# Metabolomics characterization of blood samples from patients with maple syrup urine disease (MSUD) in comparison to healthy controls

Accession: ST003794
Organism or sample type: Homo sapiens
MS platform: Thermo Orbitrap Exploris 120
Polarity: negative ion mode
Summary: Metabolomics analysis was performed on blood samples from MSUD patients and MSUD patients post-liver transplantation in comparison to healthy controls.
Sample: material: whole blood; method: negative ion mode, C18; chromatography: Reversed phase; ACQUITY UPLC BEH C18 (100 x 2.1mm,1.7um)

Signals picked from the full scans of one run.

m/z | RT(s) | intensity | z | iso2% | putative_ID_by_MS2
82.9708 | 387 | 8.1e6 | - | - |
121.9430 | 387 | 7.5e6 | - | - |
577.3437 | 387 | 4.2e6 | 1 | 47 |
82.9708 | 388 | 8.6e6 | - | - |
464.3137 | 389 | 4.9e6 | 1 | - | C23H47NO6P-
299.2590 | 390 | 3.3e7 | 1 | 3 |
94.9240 | 390 | 1.5e7 | - | - |
121.9430 | 390 | 9.2e6 | - | - |
100.9325 | 390 | 1.9e7 | - | - |
485.2818 | 390 | 1.8e7 | 1 | 6 |
155.8647 | 391 | 2.0e7 | - | - |
82.9708 | 391 | 1.1e7 | - | - |
116.9198 | 391 | 9.9e6 | - | - |
112.9846 | 391 | 7.3e6 | - | - |
78.9178 | 393 | 5.6e6 | - | - |
108.9009 | 393 | 4.8e6 | - | - |
102.9557 | 393 | 8.7e6 | - | - |
80.9157 | 393 | 6.1e6 | - | - |
80.9738 | 393 | 3.2e7 | - | - |
94.9240 | 394 | 1.8e7 | - | - |
121.9430 | 394 | 1.1e7 | - | - |
80.9157 | 396 | 6.2e6 | - | - |
112.9846 | 397 | 1.0e7 | - | - |
89.0233 | 397 | 9.3e6 | - | - |
102.9557 | 397 | 8.5e6 | - | - |
737.5363 | 397 | 4.4e6 | 1 | 39 |
792.5306 | 397 | 6.0e6 | 1 | 47 |
802.5596 | 397 | 4.1e6 | 1 | 18 |
80.9157 | 398 | 7.0e6 | - | - |
78.9178 | 399 | 5.4e6 | - | - |
116.9201 | 399 | 4.9e6 | - | - |
94.9240 | 400 | 1.2e7 | - | - |
766.5150 | 401 | 6.2e6 | - | - |
80.9738 | 402 | 3.0e7 | - | - |
94.9240 | 402 | 1.3e7 | - | - |
102.9557 | 402 | 9.2e6 | - | - |
89.0233 | 402 | 9.2e6 | - | - |
100.9325 | 404 | 1.5e7 | - | - |
80.9157 | 404 | 7.2e6 | - | - |
116.9198 | 404 | 7.8e6 | - | - |
80.9157 | 406 | 7.1e6 | - | - |
158.9746 | 407 | 8.3e7 | - | - |
92.9269 | 407 | 2.2e7 | - | - |
102.9557 | 407 | 1.0e7 | - | - |
146.9651 | 408 | 8.6e7 | - | - |
100.9325 | 408 | 1.6e7 | - | - |
115.9197 | 409 | 6.7e7 | - | - |
99.9247 | 409 | 8.1e6 | - | - |
80.9157 | 409 | 7.4e6 | - | - |
129.9748 | 409 | 4.3e6 | - | - |
100.9325 | 410 | 1.6e7 | - | - |
80.9738 | 410 | 3.4e7 | - | - |
108.9009 | 410 | 4.9e6 | - | - |
113.9252 | 411 | 4.2e6 | - | - |
102.9557 | 412 | 1.1e7 | - | - |
80.9157 | 412 | 7.7e6 | - | - |
146.9650 | 413 | 1.1e8 | - | - |
99.9247 | 413 | 8.1e6 | - | - |
82.9708 | 414 | 1.5e7 | 1 | - |
129.9747 | 414 | 4.5e6 | - | - |
100.9325 | 415 | 1.9e7 | - | - |
102.9557 | 415 | 1.2e7 | - | - |
115.9197 | 415 | 7.7e7 | 1 | - |
112.9846 | 415 | 1.4e7 | - | - |
89.0233 | 415 | 7.2e6 | - | - |
144.9225 | 415 | 6.7e6 | - | - |
158.9747 | 416 | 9.9e7 | - | - |
132.9225 | 416 | 1.7e7 | - | - |
104.9528 | 416 | 4.0e6 | - | - |
100.9325 | 417 | 1.9e7 | - | - |
99.9247 | 417 | 9.0e6 | - | - |
129.9748 | 418 | 4.9e6 | - | - |
116.9198 | 418 | 9.6e6 | - | - |
108.9009 | 418 | 6.1e6 | - | - |
116.9200 | 419 | 9.1e6 | - | - |
99.9247 | 419 | 9.1e6 | - | - |
102.9557 | 420 | 1.2e7 | - | - |
104.9528 | 420 | 4.4e6 | - | - |
80.9738 | 422 | 3.6e7 | - | - |
102.9557 | 422 | 1.1e7 | 1 | - |
92.9269 | 423 | 2.8e7 | - | - |
80.9157 | 423 | 8.4e6 | - | - |
78.9178 | 423 | 7.0e6 | - | - |
135.9199 | 423 | 4.2e6 | - | - |
116.9201 | 424 | 8.1e6 | - | - |
129.9748 | 425 | 5.1e6 | - | - |
99.9247 | 426 | 8.6e6 | - | - |
146.9650 | 427 | 1.1e8 | - | - |
115.9197 | 427 | 7.8e7 | - | - |
113.9252 | 427 | 4.4e6 | - | - |
112.9846 | 427 | 1.0e7 | - | - |
100.9325 | 428 | 1.8e7 | - | - |
80.9739 | 430 | 3.1e7 | - | - |
80.9157 | 430 | 8.1e6 | - | - |
104.9528 | 431 | 4.3e6 | - | - |
80.9157 | 433 | 8.5e6 | - | - |
78.9178 | 433 | 7.5e6 | - | - |
119.9460 | 433 | 4.4e7 | - | - |
108.9009 | 433 | 8.0e6 | - | - |
116.9200 | 433 | 8.0e6 | - | - |
80.9738 | 433 | 3.7e7 | - | - |
121.9430 | 433 | 1.5e7 | - | - |
104.9528 | 434 | 5.2e6 | - | - |
146.9650 | 434 | 1.2e8 | 1 | 1 |
102.9557 | 434 | 1.5e7 | - | - |
129.9748 | 434 | 5.3e6 | - | - |
112.9846 | 435 | 1.1e7 | - | - |
99.9247 | 435 | 7.4e6 | - | - |
80.9738 | 435 | 3.7e7 | - | - |
80.9157 | 436 | 7.0e6 | - | - |
92.9269 | 436 | 3.9e7 | - | - |
94.9240 | 436 | 2.6e7 | - | - |
96.9210 | 436 | 4.8e6 | - | - |
99.9247 | 437 | 5.4e6 | - | - |
108.9009 | 438 | 1.2e7 | - | - |
110.8979 | 438 | 8.0e6 | - | - |
162.9390 | 438 | 4.3e6 | - | - |
82.9708 | 438 | 1.8e7 | - | - |
135.9200 | 438 | 6.9e6 | - | - |
80.9157 | 439 | 1.0e7 | - | - |
124.9830 | 439 | 5.9e6 | - | - |
209.9485 | 440 | 8.5e8 | 1 | 15 |
195.8103 | 440 | 2.0e8 | 1 | - |
193.8149 | 440 | 1.3e7 | - | - |
241.7575 | 440 | 5.6e6 | - | - |
197.8074 | 440 | 2.7e8 | 1 | 47 |
172.8416 | 440 | 3.5e7 | - | - |
174.8387 | 440 | 3.2e7 | - | - |
201.8014 | 440 | 2.9e7 | - | - |
176.8358 | 440 | 1.1e7 | - | - |
207.8107 | 440 | 7.6e6 | - | - |
157.8618 | 440 | 6.5e6 | - | - |
211.8050 | 440 | 5.4e6 | - | - |
175.8390 | 440 | 4.1e6 | - | - |
153.8677 | 441 | 5.4e7 | - | - |
155.8647 | 441 | 3.4e7 | - | - |
303.8715 | 441 | 2.2e7 | 1 | 90 |
192.9582 | 441 | 1.6e7 | 1 | 15 |
148.9488 | 441 | 1.6e7 | - | - |
307.8658 | 441 | 6.8e6 | 1 | - |
154.8678 | 441 | 6.4e6 | - | - |
226.8792 | 441 | 5.8e6 | - | - |
228.8770 | 441 | 5.4e6 | - | - |
313.9004 | 441 | 4.7e6 | - | - |
156.8649 | 441 | 4.6e6 | - | - |
282.8550 | 441 | 4.4e6 | 1 | 56 |
182.9294 | 441 | 4.3e8 | 1 | 46 |
160.8411 | 441 | 4.1e7 | - | - |
162.8382 | 441 | 3.7e7 | 1 | - |
186.9240 | 441 | 2.0e7 | - | - |
286.8814 | 441 | 1.9e7 | 1 | 91 |
290.8757 | 441 | 5.3e6 | 1 | - |
278.8497 | 442 | 6.4e7 | 1 | 49 |
261.8596 | 442 | 5.2e7 | 1 | - |
276.8526 | 442 | 5.0e7 | 1 | - |
154.9692 | 442 | 6.9e6 | - | - |
282.8443 | 442 | 6.2e6 | - | - |
265.8540 | 442 | 6.1e6 | - | - |
370.7749 | 442 | 4.4e6 | 1 | - |
259.8625 | 442 | 4.1e7 | 1 | - |
142.9143 | 442 | 3.0e7 | 1 | 9 |
332.7574 | 442 | 5.1e6 | - | - |
138.9200 | 443 | 1.5e8 | 1 | 78 |
251.8307 | 443 | 1.4e8 | 1 | 62 |
139.9208 | 443 | 2.2e7 | 1 | 61 |
345.7533 | 443 | 1.9e7 | 1 | 91 |
164.8353 | 443 | 1.1e7 | - | - |
301.7691 | 443 | 1.1e7 | - | - |
330.7603 | 443 | 9.9e6 | - | - |
372.7721 | 443 | 7.8e6 | 1 | 98 |
434.7115 | 443 | 5.1e6 | 1 | 64 |
264.8576 | 443 | 4.5e6 | - | - |
94.9300 | 443 | 4.4e6 | - | - |
396.6878 | 443 | 4.3e6 | - | - |
224.8116 | 443 | 2.6e8 | 1 | 77 |
128.8912 | 443 | 2.1e8 | 1 | 107 |
222.8145 | 443 | 1.4e8 | 1 | - |
228.8058 | 443 | 9.4e7 | 1 | 25 |
132.8854 | 443 | 8.7e7 | 1 | 18 |
249.8336 | 443 | 8.6e7 | 1 | - |
320.7315 | 443 | 5.4e7 | 1 | 63 |
318.7343 | 443 | 4.4e7 | - | - |
238.8348 | 443 | 3.6e7 | 1 | 19 |
302.7655 | 443 | 3.1e7 | 1 | 61 |
255.8250 | 443 | 3.1e7 | 1 | 16 |
316.7372 | 443 | 1.9e7 | - | - |
110.9249 | 443 | 1.8e7 | 1 | - |
324.7259 | 443 | 1.8e7 | 1 | 32 |
319.7352 | 443 | 1.7e7 | - | - |
298.7712 | 443 | 1.4e7 | - | - |
349.7475 | 443 | 9.2e6 | 1 | 45 |
328.7632 | 443 | 9.1e6 | - | - |
343.7561 | 443 | 8.7e6 | 1 | - |
152.9721 | 443 | 8.6e6 | - | - |
426.6798 | 443 | 7.7e6 | 1 | 57 |
317.7381 | 443 | 6.9e6 | - | - |
422.6858 | 443 | 6.3e6 | - | - |
329.7843 | 443 | 6.3e6 | - | - |
314.7914 | 443 | 6.2e6 | - | - |
299.7720 | 443 | 5.8e6 | - | - |
404.7196 | 443 | 5.1e6 | - | - |
414.6539 | 443 | 4.2e6 | - | - |
268.7616 | 443 | 4.1e6 | - | - |
80.9738 | 443 | 3.4e7 | - | - |
300.7683 | 443 | 3.0e7 | - | - |
310.7972 | 443 | 1.5e7 | - | - |
424.6830 | 443 | 7.8e6 | - | - |
327.7872 | 443 | 7.3e6 | - | - |
406.7167 | 443 | 6.2e6 | - | - |
326.7660 | 443 | 4.7e6 | - | - |
292.7992 | 443 | 4.4e6 | - | - |
325.7900 | 443 | 4.3e6 | - | - |
313.7951 | 443 | 4.2e6 | - | - |
263.8568 | 444 | 2.4e7 | - | - |
306.7598 | 444 | 6.2e6 | 1 | 27 |
408.7140 | 444 | 4.1e6 | - | - |
155.9103 | 444 | 2.3e8 | 1 | 78 |
234.8405 | 444 | 1.7e8 | 1 | 64 |
232.8433 | 444 | 1.1e8 | 1 | - |
159.9046 | 444 | 4.5e7 | - | - |
312.7944 | 444 | 1.2e7 | - | - |
308.8001 | 444 | 8.2e6 | - | - |
338.7919 | 444 | 6.7e6 | 1 | 85 |
311.7980 | 444 | 5.8e6 | - | - |
165.9391 | 445 | 2.1e7 | 1 | 46 |
348.8206 | 445 | 1.3e7 | 1 | 61 |
112.9221 | 445 | 1.2e7 | - | - |
444.7404 | 445 | 1.1e7 | 1 | 58 |
442.7431 | 445 | 8.7e6 | - | - |
346.8236 | 445 | 7.0e6 | 1 | - |
443.7441 | 445 | 4.7e6 | - | - |
320.8260 | 445 | 4.5e6 | - | - |
244.8694 | 445 | 1.4e8 | 1 | 47 |
242.8723 | 445 | 1.1e8 | 1 | - |
269.8914 | 445 | 3.1e7 | 1 | 87 |
248.8638 | 445 | 1.7e7 | 1 | 12 |
452.7721 | 445 | 9.9e6 | - | - |
462.8010 | 445 | 9.2e6 | - | - |
273.8858 | 445 | 8.6e6 | 1 | - |
454.7693 | 445 | 8.2e6 | 1 | 59 |
453.7730 | 445 | 5.5e6 | - | - |
463.8017 | 445 | 4.7e6 | - | - |
460.8038 | 445 | 4.4e6 | 1 | - |
465.7990 | 445 | 4.3e6 | - | - |
91.0026 | 446 | 3.4e7 | - | - |
149.9495 | 446 | 1.3e7 | 1 | 29 |
358.8496 | 446 | 1.3e7 | 1 | 54 |
356.8525 | 446 | 9.9e6 | 1 | - |
464.7980 | 446 | 7.0e6 | - | - |
470.8322 | 446 | 6.4e6 | - | - |
474.8269 | 446 | 6.2e6 | 1 | - |
148.9489 | 446 | 9.1e7 | 1 | 43 |
256.8955 | 446 | 3.7e7 | 1 | 15 |
279.9201 | 446 | 3.1e7 | 1 | 62 |
366.8811 | 446 | 2.1e7 | 1 | 98 |
376.9100 | 446 | 2.0e7 | 1 | 76 |
472.8296 | 446 | 8.5e6 | - | - |
482.8585 | 446 | 8.4e6 | - | - |
370.8753 | 446 | 8.0e6 | 1 | 20 |
120.9538 | 446 | 7.5e6 | 1 | 45 |
480.8612 | 446 | 6.9e6 | - | - |
175.9680 | 446 | 6.6e6 | - | - |
490.8901 | 446 | 6.4e6 | - | - |
586.8103 | 446 | 5.3e6 | - | - |
387.9400 | 446 | 5.2e6 | - | - |
483.8596 | 446 | 4.6e6 | - | - |
473.8307 | 446 | 4.5e6 | - | - |
152.9434 | 446 | 4.5e6 | - | - |
481.8625 | 446 | 4.3e6 | - | - |
484.8560 | 446 | 4.1e6 | 1 | 28 |
252.9012 | 447 | 1.4e8 | 1 | 86 |
158.9777 | 447 | 9.8e7 | 1 | 14 |
262.9300 | 447 | 7.4e7 | 1 | 60 |
272.9589 | 447 | 4.0e7 | 1 | 29 |
386.9389 | 447 | 1.2e7 | - | - |
266.9245 | 447 | 8.1e6 | 1 | - |
289.9490 | 447 | 7.0e6 | 1 | 36 |
130.9827 | 447 | 6.8e6 | 1 | 17 |
492.8876 | 447 | 5.8e6 | 1 | 35 |
388.9360 | 447 | 5.3e6 | 1 | - |
234.9348 | 447 | 4.8e6 | - | - |
224.9060 | 447 | 7.1e6 | 1 | 102 |
161.8415 | 448 | 5.4e6 | - | - |
164.8386 | 448 | 2.3e7 | - | - |
162.8418 | 448 | 2.3e7 | - | - |
166.8350 | 448 | 9.0e6 | - | - |
168.8314 | 448 | 4.4e6 | - | - |
163.8389 | 448 | 4.2e6 | - | - |
160.8412 | 449 | 9.4e7 | - | - |
170.8324 | 449 | 1.4e7 | - | - |
168.8355 | 449 | 7.6e6 | - | - |
172.8293 | 449 | 7.1e6 | - | - |
310.7973 | 449 | 5.6e6 | - | - |
238.8348 | 450 | 1.1e7 | 1 | 17 |
302.7655 | 450 | 4.8e6 | 1 | - |
162.8383 | 450 | 9.2e7 | - | - |
234.8405 | 450 | 4.9e7 | 1 | 63 |
232.8434 | 450 | 3.3e7 | 1 | - |
312.7944 | 450 | 4.7e6 | - | - |
128.8912 | 451 | 5.9e7 | - | - |
164.8353 | 451 | 2.7e7 | - | - |
224.8116 | 451 | 1.7e7 | 1 | 73 |
259.8625 | 451 | 7.3e6 | 1 | - |
300.7684 | 451 | 4.4e6 | - | - |
80.9738 | 451 | 1.4e7 | - | - |
261.8597 | 451 | 8.4e6 | 1 | 46 |
158.8459 | 451 | 6.3e6 | - | - |
228.8059 | 451 | 5.6e6 | - | - |
222.8145 | 452 | 8.2e6 | - | - |
92.9269 | 452 | 5.4e6 | - | - |
320.7315 | 452 | 5.2e6 | 1 | 74 |
318.7344 | 452 | 4.5e6 | - | - |
182.9294 | 452 | 5.1e7 | 1 | 44 |
110.9250 | 453 | 1.1e7 | - | - |
80.9738 | 454 | 1.1e7 | - | - |
209.9485 | 455 | 2.5e7 | 1 | 15 |
153.8677 | 455 | 1.6e7 | - | - |
89.0233 | 455 | 1.1e7 | - | - |
155.8647 | 455 | 1.0e7 | - | - |
92.9269 | 455 | 6.2e6 | - | - |
110.9250 | 455 | 9.3e6 | - | - |
91.0026 | 456 | 4.5e7 | - | - |
174.8388 | 456 | 4.5e6 | - | - |
110.9250 | 458 | 8.1e6 | - | - |
153.8677 | 459 | 1.2e7 | - | - |
92.9269 | 459 | 5.8e6 | - | - |
116.9275 | 460 | 4.9e6 | - | - |
91.0026 | 462 | 5.3e7 | - | - |
92.9269 | 466 | 5.6e6 | - | - |
110.9250 | 466 | 4.6e6 | - | - |
91.0026 | 469 | 5.2e7 | - | - |
158.9777 | 471 | 1.6e7 | - | - |
92.9269 | 472 | 4.8e6 | - | - |
91.0026 | 472 | 4.7e7 | - | - |
91.0026 | 476 | 4.3e7 | - | - |
92.9268 | 476 | 4.4e6 | - | - |
110.9250 | 477 | 4.1e6 | - | - |
92.9269 | 478 | 4.5e6 | - | - |
